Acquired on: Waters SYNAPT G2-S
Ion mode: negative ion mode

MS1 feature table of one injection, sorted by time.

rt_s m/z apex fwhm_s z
9 242.943 3.2e2 24 -
32 262.930 1.5e3 8 -
33 288.937 2.6e3 7 -
33 116.986 1.5e3 5 -
37 145.098 1.3e3 7 -
37 164.056 9.7e2 3 -
38 112.985 4.1e3 3 -
38 148.949 3.3e3 6 -
39 124.991 2.4e3 6 -
39 212.023 1.4e3 9 -
39 154.017 7.9e2 4 -
40 451.111 5.6e3 3 -
40 466.125 4.8e3 4 1
40 300.039 4.3e3 5 -
40 215.033 3.5e3 5 -
40 209.067 3.3e3 4 -
40 665.217 3.1e3 4 -
40 254.034 3.0e3 8 -
40 711.222 2.5e3 3 -
40 387.115 2.4e3 5 -
40 503.163 2.3e3 4 -
40 835.286 2.1e3 5 -
40 256.060 1.9e3 3 -
40 182.012 1.5e3 3 -
40 197.056 1.4e3 6 -
40 180.034 1.4e3 4 -
40 185.057 1.3e3 3 -
40 549.168 1.3e3 4 -
40 143.035 1.2e3 4 -
40 217.029 1.2e3 4 -
40 141.019 9.9e2 6 -
40 262.058 6.8e2 3 -
40 236.078 6.5e2 4 -
40 176.056 5.8e2 4 -
41 209.030 5.7e3 7 -
41 703.192 4.2e3 4 -
41 223.045 3.9e3 7 -
41 763.192 3.6e3 3 -
41 144.030 2.7e3 4 -
41 163.025 2.3e3 6 -
41 207.051 1.7e3 4 -
41 347.075 1.7e3 3 -
41 225.051 1.3e3 4 -
41 242.079 1.3e3 5 -
41 319.079 1.2e3 4 -
41 240.019 1.2e3 3 -
41 289.070 1.0e3 4 -
41 220.082 1.0e3 4 -
41 298.024 8.0e2 6 -
41 154.062 6.2e2 5 -
41 876.313 6.0e2 4 -
41 247.045 5.2e2 5 -
41 203.067 4.7e2 4 -
42 111.019 4.1e3 4 -
42 119.035 2.0e3 4 -
42 747.270 1.5e3 4 -
42 253.050 9.9e2 6 -
42 187.109 9.7e2 3 -
42 308.098 9.0e2 5 -
42 113.024 7.8e2 9 -
42 114.019 7.6e2 6 -
42 673.231 7.1e2 4 -
43 159.029 3.8e3 8 -
43 258.025 3.5e3 6 -
43 146.046 3.2e3 7 -
43 158.045 2.4e3 5 -
43 106.980 2.2e3 5 -
43 163.061 1.8e3 7 -
43 241.980 1.7e3 5 -
43 194.997 1.2e3 3 -
43 243.018 1.1e3 4 -
43 116.035 1.1e3 4 -
43 317.073 8.3e2 7 -
43 211.030 8.0e2 8 -
43 314.018 6.1e2 7 -
43 164.985 5.6e2 4 -
44 188.056 3.6e3 7 -
44 157.013 2.3e3 5 -
44 246.006 1.7e3 5 -
44 311.037 1.6e3 6 -
44 115.040 1.6e3 4 -
44 234.992 1.3e3 5 -
44 152.986 1.1e3 6 -
44 151.984 1.0e3 8 -
44 178.018 8.9e2 4 -
44 142.051 8.6e2 8 -
44 126.055 8.3e2 4 -
44 155.034 7.9e2 4 -
44 236.022 7.0e2 7 -
44 341.049 5.8e2 4 -
44 186.040 3.4e2 13 -
46 492.963 2.2e3 4 -
46 252.054 1.6e3 5 -
46 268.050 9.9e2 5 -
46 857.242 7.9e2 5 -
46 662.218 7.5e2 4 -
46 191.467 4.8e2 6 -
47 435.959 5.2e3 4 -
47 235.040 2.1e3 6 -
47 191.385 1.4e3 4 -
